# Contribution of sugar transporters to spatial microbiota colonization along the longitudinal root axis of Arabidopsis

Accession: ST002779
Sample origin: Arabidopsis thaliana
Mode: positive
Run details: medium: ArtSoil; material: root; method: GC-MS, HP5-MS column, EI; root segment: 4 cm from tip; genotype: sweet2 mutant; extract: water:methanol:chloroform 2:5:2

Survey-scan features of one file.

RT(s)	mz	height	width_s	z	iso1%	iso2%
306	151.0	1.6e5	1	1	15	8
306	258.0	3.7e4	1	1	19	10
306	204.1	3.5e4	1	1	18	9
306	192.0	1.4e4	1	-	-	-
306	162.0	1.1e4	1	-	-	-
307	171.1	2.8e5	1	1	18	8
307	186.1	2.1e4	1	1	19	8
313	191.0	1.5e4	1	1	20	10
317	159.1	1.1e4	1	1	20	8
317	184.0	1.8e5	2	1	12	4
317	214.0	6.9e4	1	1	13	5
317	229.1	2.7e4	1	1	14	5
317	103.0	2.5e4	1	-	-	-
317	143.0	2.1e4	1	-	-	-
317	140.0	1.3e4	1	-	-	-
317	120.0	1.1e4	1	1	16	-
320	200.0	3.1e5	1	1	12	5
320	108.0	4.0e4	1	1	13	-
320	89.0	3.7e4	1	1	14	-
320	199.0	3.5e4	2	-	-	-
320	88.0	2.8e4	2	-	-	-
320	80.0	2.2e4	2	-	-	-
320	81.0	1.5e4	2	1	8	-
320	157.0	1.3e4	1	1	10	-
320	119.1	1.3e4	2	-	-	-
320	104.0	1.1e4	2	-	-	-
321	103.0	2.6e4	1	-	-	-
321	191.1	3.8e4	1	1	18	9
323	221.1	7.7e4	1	1	26	15
323	281.0	6.3e4	1	1	30	18
323	263.1	2.0e4	1	1	30	-
325	216.0	1.1e4	1	1	14	6
326	132.1	3.3e4	1	-	-	-
329	70.1	1.9e4	2	-	-	-
330	71.1	4.4e4	1	-	-	-
330	85.1	3.5e4	1	-	-	-
330	84.1	1.3e4	2	-	-	-
330	142.1	1.1e4	1	-	-	-
330	99.1	1.0e4	1	-	-	-
332	113.0	3.0e4	2	1	11	-
337	281.0	1.7e4	1	1	30	20
339	85.1	2.0e4	2	-	-	-
344	71.1	4.4e4	1	-	-	-
344	70.1	1.9e4	2	-	-	-
344	113.1	1.4e4	1	1	14	-
349	102.1	1.0e5	2	1	13	6
351	131.1	5.6e4	2	-	-	-
355	152.0	1.4e5	1	1	13	4
355	167.0	1.8e4	1	1	18	5
355	166.0	2.2e4	1	-	-	-
357	207.0	1.5e5	1	1	21	13
357	295.1	4.6e4	1	1	32	18
367	71.1	5.7e4	2	-	-	-
367	85.1	4.7e4	1	-	-	-
367	70.1	1.7e4	3	-	-	-
367	84.1	1.6e4	2	-	-	-
367	113.1	1.3e4	2	1	13	-
369	199.0	6.3e4	1	1	12	5
369	207.0	2.4e5	1	1	21	13
369	295.1	7.3e4	1	1	32	20
369	191.0	1.4e4	1	1	20	-
371	71.1	2.2e4	2	-	-	-
371	85.1	1.8e4	1	-	-	-
372	117.1	1.4e5	1	1	14	6
372	191.1	4.3e4	1	1	20	8
372	190.1	3.6e4	1	-	-	-
372	219.1	1.5e4	1	1	23	12
372	133.0	1.5e4	2	-	-	-
377	173.1	3.1e4	1	1	16	6
377	117.0	1.5e4	2	-	-	-
386	201.1	1.2e4	1	1	18	8
396	201.1	5.0e4	1	1	16	6
396	83.1	1.6e4	1	-	-	-
396	145.0	1.1e4	1	-	-	-
396	117.0	1.0e4	2	-	-	-
397	71.1	3.5e4	2	-	-	-
397	85.1	2.5e4	2	-	-	-
397	70.1	1.0e4	2	-	-	-
397	84.1	1.0e4	2	-	-	-
400	187.1	5.3e4	1	1	16	5
400	103.0	3.9e4	2	1	13	-
400	116.1	1.4e5	1	1	14	6
401	71.1	1.4e4	2	-	-	-
411	102.1	3.0e4	1	-	-	-
412	169.1	3.9e4	1	1	13	2
412	154.1	3.6e4	1	-	-	-
412	97.1	3.4e4	2	1	15	6
412	83.1	3.2e4	2	1	12	-
412	87.0	1.8e4	2	-	-	-
412	126.1	1.5e4	2	-	-	-
412	139.1	1.5e4	1	-	-	-
412	82.1	1.4e4	2	-	-	-
412	96.1	1.1e4	2	-	-	-
412	124.1	1.1e4	1	1	16	-
412	122.1	1.0e4	1	-	-	-
414	281.0	1.9e4	1	1	29	20
416	154.1	3.8e4	1	1	10	-
416	169.1	3.6e4	1	1	13	-
416	83.1	3.5e4	1	-	-	-
416	97.1	3.1e4	1	1	14	-
